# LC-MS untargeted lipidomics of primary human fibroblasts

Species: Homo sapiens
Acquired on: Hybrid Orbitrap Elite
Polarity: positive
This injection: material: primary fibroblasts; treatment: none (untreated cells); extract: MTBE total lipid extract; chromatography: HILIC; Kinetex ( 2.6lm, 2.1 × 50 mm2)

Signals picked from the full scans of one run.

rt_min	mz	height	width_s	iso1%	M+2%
1.02	259.206	2.5e4	16	-	-
1.02	294.228	2.4e4	9	-	-
1.02	273.254	2.3e4	9	-	-
1.02	371.290	2.2e4	14	-	-
1.03	316.285	3.8e5	5	-	-
1.03	344.243	5.7e4	12	21	-
1.03	399.358	4.3e4	10	28	-
1.03	401.374	3.9e4	11	-	-
1.03	231.207	3.4e4	7	-	-
1.03	306.207	3.0e4	12	25	-
1.03	231.159	2.4e4	7	-	-
1.03	389.301	2.3e4	8	-	-
1.03	277.236	2.3e4	8	-	-
1.05	228.160	1.1e5	4	10	-
1.05	344.316	8.8e4	4	25	-
1.05	394.353	6.2e4	6	25	-
1.05	226.144	4.8e4	5	-	-
1.05	217.191	4.7e4	5	-	-
1.05	358.295	4.4e4	12	29	-
1.05	408.368	3.9e4	6	23	-
1.05	245.223	3.7e4	7	-	-
1.05	342.228	2.6e4	15	-	-
1.05	210.149	2.3e4	16	-	-
1.05	377.326	2.1e4	5	-	-
1.06	251.185	1.3e6	2	-	-
1.06	214.144	1.0e5	5	8	-
1.06	288.253	7.2e4	5	22	-
1.06	346.259	4.8e4	9	24	-
1.07	380.337	5.9e4	6	19	-
1.07	331.267	4.9e4	12	-	-
1.07	212.128	2.4e4	3	-	-
1.07	363.311	2.3e4	4	-	-
1.09	316.285	5.4e5	6	18	-
1.09	273.167	1.3e5	7	10	-
1.09	324.274	8.4e4	7	-	-
1.09	338.290	6.5e4	7	21	-
1.09	352.306	5.3e4	6	18	-
1.09	335.279	3.8e4	5	-	-
1.09	454.352	2.1e4	7	-	-
1.10	252.189	2.1e5	7	5	-
1.10	296.243	1.5e5	7	15	-
1.10	664.609	7.3e4	4	36	-
1.10	244.191	5.8e4	6	14	-
1.10	238.201	5.4e4	4	-	-
1.10	637.551	2.9e4	7	52	-
1.10	251.188	2.9e4	5	29	45
1.10	251.189	2.8e4	3	29	46
1.10	251.182	2.7e4	4	-	-
1.10	210.170	2.5e4	5	-	-
1.10	216.196	2.4e4	4	-	-
1.10	281.248	2.4e4	7	-	-
1.10	266.233	2.1e4	5	-	-
1.12	636.577	1.4e5	4	32	-
1.12	326.233	9.3e4	22	18	-
1.12	627.531	5.2e4	7	36	-
1.12	226.180	4.9e4	5	-	-
1.12	200.128	3.4e4	7	-	-
1.12	651.531	2.9e4	9	34	-
1.12	389.374	2.5e4	9	-	-
1.12	748.657	2.3e4	7	37	-
1.12	272.186	2.0e4	7	-	-
1.13	330.264	2.9e5	12	-	-
1.13	609.520	1.8e5	7	27	6
1.13	653.547	7.9e4	7	41	9
1.13	361.343	5.8e4	7	-	-
1.13	202.180	5.1e4	5	-	-
1.13	374.338	2.6e4	8	-	-
1.13	642.513	2.3e4	20	-	-
1.13	667.573	2.0e4	7	31	-
1.14	296.258	7.2e5	5	-	-
1.14	230.175	1.4e5	5	12	-
1.14	623.499	1.3e5	9	-	-
1.14	212.165	1.2e5	4	7	-
1.14	611.536	8.8e4	6	43	-
1.14	244.154	2.7e4	5	-	-
1.14	669.541	2.6e4	13	35	-
1.14	639.567	2.4e4	6	-	-
1.16	240.181	2.2e5	2	-	-
1.16	444.332	3.2e4	6	-	-
1.16	647.497	3.0e4	7	46	-
1.16	523.447	2.4e4	7	40	-
1.16	537.426	2.0e4	10	37	-
1.17	296.258	6.9e5	9	-	-
1.17	625.515	4.1e5	7	30	5
1.17	276.232	1.3e5	7	-	-
1.17	641.510	6.2e4	18	-	-
1.17	509.431	5.9e4	6	30	-
1.17	258.170	5.0e4	4	-	-
1.17	621.484	3.8e4	9	41	-
1.17	637.479	3.0e4	14	-	-
1.17	683.568	2.9e4	7	45	-
1.17	667.526	2.3e4	11	44	-
1.17	762.636	2.2e4	6	48	-
1.17	553.468	2.1e4	5	-	-
1.17	698.604	2.0e4	9	69	-
1.18	495.415	1.0e5	5	28	-
1.18	624.503	4.8e4	10	-	-
1.18	523.410	3.8e4	9	41	-
1.18	670.573	3.8e4	7	43	-
1.18	657.505	3.5e4	13	40	-
1.18	360.311	2.2e4	8	-	-
1.20	216.160	1.4e5	4	7	-
1.20	639.494	7.5e4	12	-	-
1.20	481.400	7.1e4	6	28	-
1.20	240.183	7.0e4	3	-	-
1.20	655.489	2.7e4	9	39	-
1.20	539.441	2.4e4	8	-	-
1.20	643.526	2.0e4	10	-	-
1.20	477.405	2.0e4	7	27	-
1.21	509.395	4.3e4	10	39	-
1.21	495.379	3.7e4	11	-	-
1.21	540.473	3.1e4	8	31	-
1.21	525.426	2.6e4	12	51	-
1.21	526.457	2.3e4	7	43	-
1.23	240.181	2.7e6	6	11	1
1.23	268.212	3.5e5	5	13	-
1.23	223.154	3.4e5	5	10	-
1.23	310.259	1.0e5	5	14	-
1.23	282.228	6.9e4	6	19	-
1.23	511.410	3.6e4	14	31	-
1.23	525.437	2.6e4	6	24	90
1.23	764.652	2.4e4	7	46	-
1.23	512.442	2.3e4	8	37	-
1.24	240.181	2.6e6	5	12	1
1.24	467.384	1.4e5	6	30	-
1.24	202.144	5.7e4	7	-	-
1.25	237.170	1.8e5	8	9	-
1.25	483.379	3.1e4	19	42	-
1.27	332.280	1.1e5	13	21	-
1.27	708.635	9.2e4	5	47	-
1.27	453.369	5.1e4	7	27	-
1.27	640.498	3.3e4	12	-	-
1.27	437.374	3.1e4	6	-	-
1.28	680.604	1.8e5	5	40	9
1.28	449.374	3.7e4	7	25	-
1.28	309.227	3.6e4	8	-	-
1.28	497.395	3.1e4	12	35	-
1.29	812.697	6.3e4	3	60	-
1.29	513.426	5.3e4	7	-	-
1.29	481.363	5.1e4	8	27	-
1.31	438.379	8.4e4	8	23	-
1.31	452.394	6.9e4	6	26	-
1.31	499.410	2.2e4	9	27	-
1.31	539.405	2.0e4	12	48	-
1.34	424.363	1.8e5	5	20	-
1.34	812.698	7.3e4	3	51	16
1.34	810.682	6.0e4	6	50	-
1.34	485.395	2.9e4	11	28	-
1.34	467.348	2.5e4	9	-	-
1.35	784.667	2.7e4	7	56	-
1.35	407.337	2.0e4	4	-	-
1.36	396.332	1.1e5	6	19	-
1.36	379.305	2.1e4	6	-	-
1.38	680.480	4.3e4	100	42	-
1.39	752.661	9.2e4	5	43	10
1.42	724.630	1.8e5	5	40	8
1.43	223.154	1.0e5	6	10	-
1.43	367.295	2.4e4	6	-	-
1.43	268.212	2.2e4	7	-	-
1.45	700.572	6.3e4	6	45	-
1.46	341.280	2.0e4	6	-	-
1.47	263.082	4.9e4	100	-	-
1.47	353.280	3.4e4	7	-	-
1.50	488.358	9.9e4	5	28	-
1.50	339.264	3.0e4	7	-	-
1.50	663.454	2.1e4	46	-	-
1.51	327.264	2.0e4	5	-	-
1.53	796.688	7.9e4	5	49	15
1.54	768.656	1.7e5	5	40	8
1.56	494.811	7.9e4	49	-	-
1.56	346.259	2.1e4	29	-	-
1.58	325.249	3.1e4	5	-	-
1.60	229.191	2.1e4	5	-	-
1.61	209.138	4.4e4	5	-	-
1.64	840.714	8.8e4	5	55	15
1.64	284.207	2.1e4	6	-	-
1.65	496.421	6.7e4	6	26	-
1.66	482.405	1.3e5	7	24	-
1.68	812.682	1.7e5	4	54	12
1.68	215.175	2.2e4	5	-	-
1.68	224.186	2.0e4	4	-	-
1.69	468.389	2.8e5	5	24	-
1.69	709.515	2.1e4	70	36	-
1.72	440.358	1.7e5	4	17	-
1.77	884.740	8.4e4	5	45	16
1.77	458.420	2.4e4	12	-	-
1.77	209.138	2.3e4	6	-	-
1.79	436.342	2.5e4	58	-	-
1.80	856.709	1.4e5	5	49	14
1.83	532.384	1.5e5	5	25	4
1.84	371.316	7.8e4	137	26	-
1.86	419.315	5.6e4	125	-	-
1.86	430.389	4.3e4	12	22	-
1.86	338.342	2.7e4	65	-	-
1.88	269.205	2.7e4	10	-	-
1.90	540.447	5.4e4	6	40	-
1.93	526.431	1.2e5	7	30	5
1.95	512.415	1.8e5	6	30	3
1.95	928.766	6.0e4	4	50	-
1.99	287.081	2.5e5	132	-	-
